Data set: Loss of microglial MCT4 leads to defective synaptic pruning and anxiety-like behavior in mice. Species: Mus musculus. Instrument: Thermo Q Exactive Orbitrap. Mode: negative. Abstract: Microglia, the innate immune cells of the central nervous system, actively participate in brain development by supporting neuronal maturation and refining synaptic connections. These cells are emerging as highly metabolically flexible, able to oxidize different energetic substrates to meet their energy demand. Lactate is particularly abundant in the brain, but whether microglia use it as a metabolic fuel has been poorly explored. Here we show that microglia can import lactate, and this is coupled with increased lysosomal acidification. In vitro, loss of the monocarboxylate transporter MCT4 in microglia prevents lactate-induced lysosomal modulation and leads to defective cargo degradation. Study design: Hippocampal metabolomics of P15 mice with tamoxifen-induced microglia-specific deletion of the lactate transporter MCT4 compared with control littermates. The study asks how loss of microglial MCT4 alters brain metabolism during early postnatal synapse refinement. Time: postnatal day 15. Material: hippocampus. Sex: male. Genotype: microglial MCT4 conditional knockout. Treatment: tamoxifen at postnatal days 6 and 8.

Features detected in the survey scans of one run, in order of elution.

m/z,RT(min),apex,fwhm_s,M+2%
92.973,0.06,2.9e3,10,-
116.923,0.08,6.1e3,4,-
113.034,0.10,6.7e4,17,-
172.885,0.10,4.0e3,4,-
183.102,0.10,3.4e3,4,-
159.066,0.10,3.1e3,22,-
106.917,0.10,2.8e3,3,-
102.955,0.11,3.9e3,20,-
341.108,0.11,2.8e3,4,-
180.077,0.11,2.8e3,7,-
171.066,0.11,2.7e3,8,-
82.028,0.12,7.5e4,16,-
115.002,0.12,3.4e3,3,-
210.930,0.12,3.4e3,10,-
95.979,0.13,7.7e4,10,-
178.971,0.13,3.8e3,23,-
158.949,0.13,3.7e3,6,-
119.060,0.13,2.9e3,7,-
200.892,0.15,3.2e3,14,-
275.880,0.16,5.1e3,29,-
157.068,0.16,3.4e3,6,-
187.061,0.16,2.9e3,4,-
165.018,0.17,2.9e3,7,-
151.039,0.17,2.9e3,12,-
173.081,0.17,2.9e3,14,-
274.883,0.18,3.4e3,6,-
100.998,0.19,6.7e4,2,-
99.990,0.19,1.2e4,2,-
134.895,0.19,3.2e3,4,-
307.907,0.19,2.7e3,8,-
92.024,0.20,6.7e4,5,-
228.964,0.20,3.8e3,3,-
212.936,0.20,3.6e3,7,-
90.922,0.20,3.3e3,6,-
168.040,0.20,3.3e3,10,-
114.055,0.21,3.6e3,8,-
125.023,0.21,3.3e3,10,-
144.073,0.21,2.9e3,5,-
235.100,0.21,2.8e3,15,-
130.058,0.22,3.2e3,6,-
102.063,0.22,2.9e3,4,-
214.939,0.22,2.8e3,5,-
115.002,0.24,4.7e3,6,-
116.971,0.24,3.5e3,14,-
165.018,0.24,3.3e3,12,-
244.907,0.24,3.1e3,8,-
283.264,0.25,3.8e3,11,-
144.029,0.26,3.3e3,9,-
91.029,0.27,6.2e4,3,-
145.086,0.27,4.8e3,28,-
199.133,0.27,4.6e3,24,-
166.956,0.27,4.6e3,4,-
154.910,0.27,4.5e3,24,-
311.013,0.27,4.2e3,26,-
227.041,0.27,3.9e3,19,-
142.981,0.27,3.8e3,23,-
177.982,0.27,3.5e3,15,-
159.040,0.27,3.0e3,5,-
184.895,0.27,2.8e3,7,-
341.108,0.27,2.7e3,8,-
99.018,0.28,9.7e4,6,-
92.024,0.28,7.6e4,26,-
96.959,0.28,6.7e4,15,-
145.051,0.28,4.7e3,6,-
149.034,0.28,3.3e3,6,-
159.938,0.28,2.8e3,6,-
189.077,0.28,2.7e3,4,-
84.989,0.29,8.1e4,5,-
200.910,0.30,3.3e3,7,-
194.914,0.30,2.9e3,14,-
145.050,0.31,4.9e3,7,-
134.895,0.31,3.4e3,11,-
123.030,0.31,2.8e3,8,-
115.001,0.33,4.1e3,4,-
289.897,0.33,3.7e3,21,-
125.071,0.33,3.6e3,6,-
108.044,0.33,3.4e3,23,-
212.936,0.34,4.2e3,9,-
183.076,0.34,3.1e3,9,-
307.907,0.35,3.7e3,13,-
182.056,0.37,3.4e3,7,-
170.081,0.37,3.3e3,8,-
159.040,0.37,3.2e3,4,-
83.031,0.38,2.9e3,6,-
278.908,0.39,3.9e3,28,-
102.932,0.39,3.9e3,11,-
247.886,0.39,3.3e3,10,-
186.876,0.39,2.8e3,9,-
95.979,0.40,6.2e4,9,-
108.922,0.40,4.7e3,20,-
227.041,0.40,3.7e3,8,-
192.928,0.40,3.7e3,14,-
171.066,0.40,3.4e3,11,-
172.141,0.40,3.4e3,3,-
144.029,0.40,3.0e3,3,-
183.102,0.40,2.7e3,7,-
274.883,0.41,5.5e3,12,-
91.920,0.41,3.6e3,18,-
85.998,0.41,2.9e3,12,-
143.914,0.41,2.9e3,6,-
